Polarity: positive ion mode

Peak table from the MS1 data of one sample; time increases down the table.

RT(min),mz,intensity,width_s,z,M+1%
11.97,471.261,2.2e1,8,-,-
11.97,165.993,1.7e1,4,-,-
11.97,113.014,1.6e1,5,-,-
11.97,454.381,5.5e1,4,-,-
11.97,507.274,3.0e1,4,-,-
11.97,352.314,2.1e1,3,-,-
11.97,660.506,1.8e1,4,-,-
11.99,511.384,2.8e1,5,-,-
11.99,471.252,2.1e1,5,-,-
11.99,130.971,1.6e1,4,-,-
12.00,143.963,4.1e1,8,-,-
12.00,433.246,2.6e1,4,-,-
12.00,113.017,2.5e1,31,-,-
12.00,154.970,1.3e1,7,-,-
12.01,467.363,5.0e1,11,-,-
12.01,110.020,4.2e1,79,-,-
12.01,358.268,3.5e1,5,-,-
12.01,577.395,1.7e1,6,-,-
12.02,572.446,5.6e1,6,-,-
12.03,533.377,3.1e1,8,-,-
12.03,241.887,2.3e1,10,-,-
12.03,100.014,1.4e1,7,-,-
12.03,459.336,3.0e1,9,-,-
12.03,438.378,2.4e1,5,-,-
12.03,555.406,1.6e1,7,-,-
12.04,402.298,5.7e1,11,-,-
12.04,511.390,2.4e1,4,-,-
12.05,489.344,5.7e1,5,-,-
12.05,512.415,3.8e1,8,-,-
12.05,482.401,1.8e1,6,-,-
12.05,269.219,1.2e1,6,-,-
12.05,169.980,1.1e1,5,-,-
12.07,313.244,6.1e1,5,-,-
12.07,397.335,3.0e1,4,-,-
12.07,115.970,2.7e1,2,-,-
12.07,305.271,1.6e1,3,-,-
12.07,482.416,1.5e1,5,-,-
12.07,112.963,1.5e1,4,-,-
12.08,498.406,5.7e1,10,-,-
12.08,415.312,5.6e1,4,-,-
12.08,490.336,2.1e1,3,-,-
12.08,349.300,5.8e1,13,-,-
12.08,411.350,3.1e1,5,-,-
12.10,130.967,1.9e1,8,-,-
12.11,367.325,2.9e1,5,-,-
12.12,139.990,5.6e1,17,-,-
12.12,381.344,4.5e1,5,-,-
12.12,393.326,3.7e1,8,-,-
12.14,455.309,3.6e1,7,-,-
12.14,184.986,3.4e1,7,-,-
12.15,371.284,6.0e1,14,-,-
12.15,165.989,2.1e1,7,-,-
12.15,223.995,1.3e1,5,-,-
12.16,139.988,5.6e1,11,-,-
12.16,115.968,3.7e1,20,-,-
12.16,145.962,1.3e1,6,-,-
12.17,416.306,1.5e1,7,-,-
12.17,100.015,1.4e1,7,-,-
12.17,156.988,1.1e1,4,-,-
12.17,125.972,1.0e1,4,-,-
12.18,394.353,3.7e1,4,-,-
12.18,597.318,1.9e1,3,-,-
12.19,111.522,3.9e1,22,-,-
12.19,305.276,3.2e1,3,-,-
12.19,143.964,3.4e1,5,-,-
12.20,141.962,5.8e1,4,-,-
12.20,262.152,1.8e1,7,-,-
12.20,159.969,1.1e1,7,-,-
12.21,130.969,2.1e1,9,-,-
12.21,262.145,1.7e1,4,-,-
12.21,428.327,1.4e1,4,-,-
12.21,223.988,1.3e1,3,-,-
12.21,111.985,1.2e1,5,-,-
12.22,128.953,2.6e1,15,-,-
12.22,113.016,2.1e1,9,-,-
12.22,532.388,1.9e1,8,-,-
12.22,384.309,1.3e1,4,-,-
12.22,112.969,1.2e1,7,-,-
12.23,275.635,1.3e1,5,-,-
12.23,114.019,1.1e1,4,-,-
12.24,598.305,1.1e1,4,-,-
12.25,394.354,2.9e1,3,-,-
12.25,524.357,1.0e1,5,-,-
12.25,579.305,4.3e1,5,1,40
12.27,428.338,1.3e1,5,-,-
12.27,313.906,1.1e1,7,-,-
12.28,140.991,2.8e1,6,-,-
12.28,488.355,1.3e1,4,-,-
12.28,393.333,1.1e1,3,-,-
12.29,145.958,2.0e1,4,-,-
12.30,165.991,1.7e1,5,-,-
12.30,223.998,1.6e1,5,-,-
12.30,523.369,4.7e1,6,-,-
12.30,410.363,1.4e1,5,-,-
12.30,100.959,1.1e1,3,-,-
12.31,184.988,4.3e1,13,-,-
12.31,241.889,2.8e1,21,-,-
12.31,258.896,1.7e1,5,-,-
12.32,243.885,1.8e1,5,-,-
12.32,102.093,1.0e1,9,-,-
